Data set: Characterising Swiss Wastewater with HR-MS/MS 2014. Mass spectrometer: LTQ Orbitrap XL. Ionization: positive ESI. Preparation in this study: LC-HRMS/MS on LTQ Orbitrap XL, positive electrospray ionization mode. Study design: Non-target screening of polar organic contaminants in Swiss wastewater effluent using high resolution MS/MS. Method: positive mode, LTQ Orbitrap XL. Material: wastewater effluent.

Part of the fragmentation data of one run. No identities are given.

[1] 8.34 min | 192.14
-----
173.9760/1000
155.9303/129
118.8933/292
-----

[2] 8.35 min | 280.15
-----
263.0030/94
261.9738/1000
253.0917/56
252.0195/104
247.8930/273
244.9820/108
238.1236/187
234.0314/112
210.0697/50
206.1151/65
202.0899/77
147.1780/50
145.0305/49
142.8902/152
120.9931/195
-----

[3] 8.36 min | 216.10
-----
201.0773/57
198.9376/80
197.8635/124
187.9716/76
173.9092/1000
172.0474/44
169.9645/49
159.9016/276
145.9315/54
140.0216/81
-----

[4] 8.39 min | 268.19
-----
253.0038/80
251.0368/766
250.0128/1000
239.9773/138
235.9677/137
233.0530/145
231.9355/55
226.0279/207
223.9019/73
222.9761/100
222.0310/44
208.0576/51
198.0670/44
195.9880/71
193.8114/47
191.1002/76
182.9784/59
106.8813/84
-----

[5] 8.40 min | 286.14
-----
269.0660/109
268.0637/1000
258.0293/78
250.3051/92
244.1376/83
242.0401/75
240.1444/114
226.0591/302
224.0479/169
221.9973/421
216.0052/57
201.0131/47
197.0660/41
186.2175/76
174.1521/199
158.0820/861
156.0802/130
-----

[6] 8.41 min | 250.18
-----
235.0404/108
233.1490/138
232.0627/1000
222.0578/202
221.2411/69
219.0040/80
203.8757/212
203.0327/563
193.9214/478
193.0497/178
192.0551/42
190.0070/52
187.0853/46
180.0708/55
179.0761/91
176.9738/70
176.0223/67
164.8669/52
164.1120/45
123.0314/120
121.0471/44
-----

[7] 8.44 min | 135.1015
-----
118.8008/123
116.9465/288
106.9899/1000
104.8807/81
93.1667/49
-----

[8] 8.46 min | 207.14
-----
189.9897/125
188.9673/1000
178.9414/220
174.9250/42
164.9519/203
160.9667/240
150.9023/294
148.9291/121
146.9410/170
144.9740/101
133.0776/62
131.9884/76
130.9454/83
129.0394/78
88.9684/65
-----

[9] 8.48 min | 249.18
-----
234.0068/96
230.9411/1000
220.9231/193
217.0209/55
212.9680/142
207.1059/156
205.0567/163
203.0290/489
192.9194/721
192.0238/99
191.1109/57
188.8911/131
187.0558/50
184.9415/125
174.8885/190
173.0137/139
164.9515/66
161.1452/102
157.0701/241
146.8726/77
145.0595/43
119.1561/41
-----

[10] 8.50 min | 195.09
-----
176.9715/750
167.0491/294
164.9782/65
163.0419/232
152.9930/539
152.0293/128
150.8858/70
149.0418/279
139.1225/71
137.8671/1000
135.0293/110
133.0391/228
124.9573/42
120.8537/50
109.9960/41
88.9115/246
-----

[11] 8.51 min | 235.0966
-----
222.1665/84
219.0993/619
209.0447/239
207.2220/51
201.1204/70
195.0113/218
194.0054/1000
191.8882/49
191.1214/190
181.1353/147
177.1212/83
167.0015/54
163.1142/82
135.0607/53
131.1557/83
-----

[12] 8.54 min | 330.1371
-----
315.9868/130
314.0317/157
313.0023/1000
303.0418/128
302.1477/51
296.1759/42
295.1879/251
287.0813/190
286.1175/152
285.3398/67
284.8064/158
276.9875/86
275.0898/110
269.9776/62
268.7286/49
267.0806/98
257.1647/69
254.7951/42
253.0877/53
245.9801/55
243.2395/91
240.8670/61
239.1071/65
225.1234/51
222.8961/42
217.0439/41
199.2151/42
-----

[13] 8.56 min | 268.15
-----
250.9431/1000
250.0498/833
240.0830/51
235.9703/130
232.9254/307
232.0191/56
225.9771/105
225.0842/43
224.0137/63
223.0976/69
222.1037/71
212.0244/50
210.0148/105
207.8911/48
162.0927/72
106.8565/207
-----

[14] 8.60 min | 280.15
-----
265.0198/84
263.0086/253
261.9655/1000
252.0809/180
247.9145/584
245.0257/241
243.9216/128
238.0891/145
236.9848/55
236.0089/167
234.0238/500
223.9185/82
219.8568/153
212.1364/65
208.1562/43
202.0552/71
194.8973/54
190.9706/55
190.0418/155
186.1796/44
150.0331/49
145.8986/47
135.9390/134
134.9966/92
134.0394/43
120.9546/44
117.9014/259
117.0523/188
-----

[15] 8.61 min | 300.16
-----
285.0088/69
283.2484/75
281.9921/1000
271.8639/191
264.7424/85
263.9096/55
258.0926/133
256.1021/115
254.1261/132
242.1776/250
241.0387/58
239.8204/83
238.9480/43
238.0638/67
237.1727/186
236.0845/55
233.9572/50
232.1617/45
227.0667/170
226.1169/49
214.8994/316
213.8709/100
205.8703/47
202.2517/133
194.8401/97
188.0372/220
186.0315/51
184.9574/79
181.0548/72
172.9675/83
170.0800/48
149.9977/60
-----

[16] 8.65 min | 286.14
-----
268.9534/93
268.0474/1000
258.0556/111
256.1326/50
253.9752/42
250.9907/75
250.2109/71
243.8083/131
242.1157/62
240.0475/99
226.2085/75
224.0619/61
222.8396/57
221.9640/57
213.9079/43
201.0287/99
186.0302/242
183.9995/64
174.1064/93
167.0145/71
158.0395/363
157.0598/63
128.9628/46
122.9919/60
120.0050/47
-----

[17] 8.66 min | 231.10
-----
216.0683/73
213.9730/472
213.0434/1000
203.0497/363
198.9831/102
188.9765/379
188.0087/148
187.0126/189
184.9867/208
175.0513/189
172.9906/67
171.0526/168
169.0871/97
163.0047/49
160.9026/107
159.0221/128
157.0357/129
146.9688/63
143.1371/91
132.9924/73
124.9443/49
123.0513/45
121.0186/77
107.0589/44
-----

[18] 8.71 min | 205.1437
-----
191.9636/91
188.8800/1000
179.1032/220
176.9882/44
175.1462/41
165.0805/150
162.9841/52
160.9379/449
150.9916/243
148.9322/56
146.9881/150
145.0812/177
135.1609/73
132.9841/347
130.8521/111
128.8427/66
124.9609/47
105.0471/93
-----

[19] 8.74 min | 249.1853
-----
231.0243/1000
213.0485/97
207.0067/245
205.0297/347
202.9903/202
192.9707/68
190.9823/200
188.9979/283
187.0650/58
185.0156/47
174.9874/133
172.9631/100
164.9101/224
160.9602/46
150.9607/133
146.9585/176
137.0319/58
134.9299/54
132.9406/159
122.8902/67
120.9510/134
110.9418/67
108.8890/92
106.9235/41
94.9507/42
82.8655/53
-----

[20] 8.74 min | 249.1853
-----
249.1844/70
231.1745/50
205.1586/60
191.1426/72
189.1634/96
189.1270/47
187.1472/43
177.1275/52
175.1109/72
173.1321/40
165.1273/1000
151.1115/285
149.1319/79
147.1164/181
145.1014/55
137.0959/109
135.1165/41
135.0801/60
133.1012/138
123.1165/129
123.0803/151
121.1010/408
119.0853/106
111.0799/44
107.0852/219
105.0697/43
99.0801/109
85.0645/108
-----

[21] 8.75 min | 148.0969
-----
132.9968/1000
132.0105/391
123.0313/49
121.9886/89
117.0613/254
107.9850/135
106.9677/403
105.9218/78
104.9918/667
94.0337/129
88.0043/133
-----

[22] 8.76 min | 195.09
-----
176.9626/655
166.8602/241
162.8468/238
159.0177/52
152.9737/65
151.0284/59
149.0587/293
139.0124/76
137.8722/1000
137.1793/74
135.0211/131
133.0459/315
125.1130/123
110.8777/71
89.0127/309
-----

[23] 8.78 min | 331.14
-----
316.0190/318
314.0283/303
312.9765/765
304.2559/82
303.0736/126
299.0668/115
295.9101/137
295.1674/128
289.1750/190
287.1328/209
286.0529/67
285.0654/1000
275.1489/94
273.2065/100
268.9340/78
267.9398/120
267.0706/130
259.1477/70
257.0796/151
240.0033/109
239.0064/123
235.0651/139
227.0420/92
226.0735/73
225.1619/80
223.2488/86
210.8621/129
207.1343/65
200.8757/67
187.0979/199
176.0666/79
175.0781/118
162.0442/80
118.9798/65
97.1220/61
95.9579/115
-----

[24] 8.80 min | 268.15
-----
250.9333/1000
250.0314/483
236.0511/143
232.9079/259
226.0391/155
221.9962/58
-----

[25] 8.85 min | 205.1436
-----
191.9330/73
189.9880/214
188.9132/1000
179.0349/416
176.2023/44
175.0429/115
170.9556/60
165.0616/536
163.9110/60
163.0580/106
160.8853/337
150.9166/320
149.1087/49
146.9575/139
145.1635/167
137.1192/64
132.9253/441
131.8320/56
129.0684/245
107.0741/82
104.9151/102
89.0296/121
72.0917/132
-----

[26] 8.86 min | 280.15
-----
264.8214/115
263.0371/262
262.0087/1000
253.0098/117
252.1584/222
247.9426/531
244.0630/53
235.9465/88
233.8678/167
220.1798/226
210.0221/65
207.9861/134
205.9327/59
201.9531/57
195.9143/46
190.0843/287
188.7824/162
187.8448/62
165.0128/48
153.9967/48
137.0015/90
135.9365/267
134.8630/159
117.9625/406
117.0193/380
-----

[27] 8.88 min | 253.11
-----
236.0027/69
235.0132/1000
224.9045/42
221.0559/50
217.0583/160
209.0139/196
207.0610/151
196.9789/143
194.9388/62
189.1427/45
-----

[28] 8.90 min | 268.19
-----
253.0813/70
250.9413/1000
249.9864/569
240.1021/51
235.9689/151
232.9156/241
225.9551/133
224.0384/81
222.0933/65
209.0555/53
-----

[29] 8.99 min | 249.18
-----
234.0607/109
230.9808/1000
221.0582/79
213.1002/104
207.0662/211
204.9987/91
202.9852/348
195.0070/44
193.0750/103
191.0996/50
188.9809/239
185.0722/70
175.0579/245
170.8594/50
164.8674/91
160.9729/60
157.0769/75
147.0195/83
133.0401/158
122.9188/46
121.0437/100
111.1084/80
107.0751/50
-----

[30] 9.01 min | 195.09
-----
179.8115/73
177.9989/56
176.9935/571
167.0271/163
159.1541/56
152.9959/173
151.1312/88
149.0272/179
138.9729/54
137.9099/1000
135.0533/108
132.9059/294
109.8888/58
107.0697/57
92.9232/60
88.9669/234
-----
